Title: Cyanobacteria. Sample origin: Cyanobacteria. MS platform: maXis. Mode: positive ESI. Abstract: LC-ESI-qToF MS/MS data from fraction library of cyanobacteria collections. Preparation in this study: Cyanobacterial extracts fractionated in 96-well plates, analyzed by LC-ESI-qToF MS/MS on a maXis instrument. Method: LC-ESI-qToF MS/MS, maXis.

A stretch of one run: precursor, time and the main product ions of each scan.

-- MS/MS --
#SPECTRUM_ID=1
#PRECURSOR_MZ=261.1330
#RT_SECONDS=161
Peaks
261.130 ... 100; 210.131 ... 10;
236.933 ... 10; 98.975 ... 10;
258.035 ... 10; 248.866 ... 10;
259.114 ... 9; 73.011 ... 9;
176.000 ... 8; 185.011 ... 8;
259.088 ... 8; 113.078 ... 8;
128.027 ... 8; 105.011 ... 8;
182.104 ... 8; 207.047 ... 7;
212.919 ... 7; 249.051 ... 7;
175.153 ... 7; 183.103 ... 7;
194.879 ... 7; 220.942 ... 7;
258.960 ... 7; 251.056 ... 7;
178.945 ... 6; 202.037 ... 6;
215.053 ... 6; 222.011 ... 6

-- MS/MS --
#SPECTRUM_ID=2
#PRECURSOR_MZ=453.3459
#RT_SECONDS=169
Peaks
453.344 ... 100; 226.189 ... 21;
210.148 ... 20; 451.216 ... 12;
209.162 ... 11; 435.330 ... 9;
375.154 ... 9; 434.161 ... 8;
450.240 ... 8; 289.075 ... 8;
393.208 ... 8; 182.153 ... 8;
451.262 ... 8; 374.163 ... 7;
285.099 ... 7; 338.150 ... 7;
357.077 ... 7; 325.088 ... 7;
212.022 ... 7; 156.022 ... 7;
344.138 ... 7; 230.087 ... 6;
378.085 ... 6; 136.070 ... 6;
141.962 ... 6; 436.108 ... 6;
451.154 ... 6; 419.111 ... 6

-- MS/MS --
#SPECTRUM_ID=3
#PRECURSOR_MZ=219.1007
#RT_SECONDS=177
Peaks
219.099 ... 100; 201.061 ... 11;
197.103 ... 10; 144.099 ... 10;
176.092 ... 9; 192.050 ... 9;
177.052 ... 9; 196.051 ... 9;
189.025 ... 9; 201.005 ... 9;
194.056 ... 9; 217.158 ... 9;
183.048 ... 9; 134.029 ... 8;
97.999 ... 8; 138.092 ... 8;
139.121 ... 8; 140.076 ... 8;
161.021 ... 8; 187.055 ... 8;
127.044 ... 8; 180.065 ... 8;
144.078 ... 8; 203.985 ... 8;
163.129 ... 8; 128.029 ... 8;
198.076 ... 8; 217.106 ... 8

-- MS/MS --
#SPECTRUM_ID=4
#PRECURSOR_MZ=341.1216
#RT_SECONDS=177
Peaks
341.120 ... 100; 148.034 ... 11;
200.067 ... 11; 194.083 ... 10;
126.968 ... 10; 162.972 ... 10;
306.134 ... 10; 339.134 ... 10;
154.076 ... 10; 263.079 ... 10;
120.004 ... 9; 307.180 ... 9;
315.132 ... 9; 300.278 ... 9;
200.110 ... 9; 289.085 ... 9;
195.059 ... 9; 240.167 ... 9;
277.051 ... 9; 303.140 ... 9;
113.054 ... 9; 166.012 ... 9;
283.073 ... 9; 296.132 ... 9;
304.139 ... 9; 324.213 ... 9;
169.051 ... 8; 222.032 ... 8

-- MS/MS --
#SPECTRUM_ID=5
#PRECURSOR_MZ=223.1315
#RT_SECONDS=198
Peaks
149.023 ... 100; 162.973 ... 21;
223.128 ... 18; 150.027 ... 14;
149.063 ... 10; 154.047 ... 10;
204.090 ... 10; 163.106 ... 9;
126.030 ... 9; 149.133 ... 9;
143.996 ... 8; 148.078 ... 8;
150.088 ... 8; 166.962 ... 8;
121.027 ... 8; 111.047 ... 8;
210.085 ... 8; 181.071 ... 8;
107.007 ... 7; 166.998 ... 7;
178.076 ... 7; 198.954 ... 7;
187.046 ... 7; 203.139 ... 7;
97.966 ... 6; 148.975 ... 6;
135.939 ... 6; 145.025 ... 6

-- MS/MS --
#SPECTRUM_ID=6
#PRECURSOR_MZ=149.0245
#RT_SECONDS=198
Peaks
149.023 ... 100; 132.003 ... 13;
105.953 ... 12; 123.966 ... 11;
130.008 ... 11; 105.086 ... 9;
133.959 ... 9; 107.003 ... 8;
119.090 ... 8; 105.065 ... 7;
110.009 ... 7; 116.002 ... 7;
124.987 ... 7; 137.051 ... 6;
138.020 ... 6; 131.011 ... 6;
132.078 ... 6; 121.030 ... 6;
134.082 ... 6; 117.918 ... 5;
122.031 ... 5; 135.101 ... 5;
98.959 ... 5; 59.040 ... 5;
141.140 ... 5

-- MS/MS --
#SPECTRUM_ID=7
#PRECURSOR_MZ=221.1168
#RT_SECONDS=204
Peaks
149.023 ... 100; 198.961 ... 12;
171.081 ... 11; 122.065 ... 10;
171.011 ... 10; 121.025 ... 9;
150.032 ... 9; 211.119 ... 9;
155.967 ... 8; 159.007 ... 8;
179.020 ... 8; 101.001 ... 8;
91.056 ... 7; 168.095 ... 7;
206.049 ... 7; 185.021 ... 7;
219.114 ... 7; 173.136 ... 7;
203.096 ... 5

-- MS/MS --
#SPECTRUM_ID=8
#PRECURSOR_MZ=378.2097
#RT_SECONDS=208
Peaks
378.205 ... 100; 375.219 ... 68;
167.106 ... 53; 210.100 ... 48;
372.168 ... 48; 376.306 ... 47;
197.013 ... 46; 119.095 ... 45;
122.977 ... 43; 340.177 ... 43;
109.107 ... 43; 300.140 ... 42;
179.145 ... 41; 306.051 ... 41;
339.102 ... 41; 201.085 ... 40;
104.972 ... 39; 177.161 ... 38;
207.119 ... 38; 327.133 ... 38;
359.160 ... 38; 360.194 ... 38;
134.106 ... 38; 195.063 ... 38;
308.902 ... 37; 313.170 ... 37;
218.073 ... 36; 288.855 ... 35

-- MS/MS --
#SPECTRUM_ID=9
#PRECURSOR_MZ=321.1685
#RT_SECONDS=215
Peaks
321.166 ... 100; 171.114 ... 9;
319.216 ... 9; 258.105 ... 9;
193.124 ... 9; 162.979 ... 9;
173.970 ... 9; 180.996 ... 9;
137.058 ... 8; 251.109 ... 8;
212.066 ... 8; 240.087 ... 8;
319.179 ... 8; 239.052 ... 8;
275.126 ... 8; 310.135 ... 8;
145.100 ... 8; 243.069 ... 8;
289.061 ... 8; 215.094 ... 8;
216.067 ... 8; 281.050 ... 8;
178.158 ... 8; 219.179 ... 7;
236.073 ... 7; 183.107 ... 7;
187.147 ... 7; 245.072 ... 7

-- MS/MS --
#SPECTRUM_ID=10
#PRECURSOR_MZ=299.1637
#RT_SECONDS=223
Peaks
249.148 ... 100; 137.060 ... 33;
250.151 ... 15; 267.158 ... 15;
231.139 ... 9; 251.155 ... 7;
203.143 ... 6; 107.088 ... 6;
217.157 ... 5; 151.076 ... 5;
221.153 ... 5; 193.163 ... 5;
205.161 ... 4; 278.006 ... 4;
282.176 ... 4; 125.060 ... 4;
172.127 ... 4; 160.126 ... 3;
147.082 ... 3; 149.097 ... 3;
187.153 ... 3; 109.105 ... 3;
145.059 ... 3; 239.163 ... 3;
121.066 ... 3; 109.065 ... 3;
174.110 ... 3; 105.078 ... 3

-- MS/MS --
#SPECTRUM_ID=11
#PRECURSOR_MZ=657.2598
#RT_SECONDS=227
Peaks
657.255 ... 100; 525.213 ... 17;
539.231 ... 9; 511.234 ... 7;
526.214 ... 7; 537.221 ... 6;
512.231 ... 5; 570.245 ... 5;
597.236 ... 5; 613.256 ... 4;
513.231 ... 4; 479.242 ... 4;
586.250 ... 4; 536.233 ... 4;
623.367 ... 3; 553.243 ... 3;
233.183 ... 3; 571.249 ... 3;
589.230 ... 3; 574.279 ... 3;
260.102 ... 3; 615.210 ... 3;
540.228 ... 3; 554.245 ... 3;
633.265 ... 3; 581.279 ... 3;
589.295 ... 3; 255.160 ... 3

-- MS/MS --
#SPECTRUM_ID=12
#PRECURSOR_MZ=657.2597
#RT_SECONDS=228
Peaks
657.256 ... 100; 525.214 ... 12;
539.227 ... 9; 511.233 ... 8;
540.232 ... 6; 526.213 ... 5;
597.235 ... 5; 570.255 ... 4;
512.237 ... 4; 598.241 ... 3;
571.247 ... 3; 527.217 ... 2;
536.238 ... 2; 537.216 ... 1;
495.240 ... 1; 553.238 ... 1;
510.233 ... 1; 585.264 ... 1;
541.229 ... 1; 554.243 ... 1;
477.237 ... 1; 535.237 ... 1;
465.193 ... 1; 481.256 ... 1;
435.253 ... 1; 558.247 ... 1;
567.204 ... 1; 493.189 ... 1
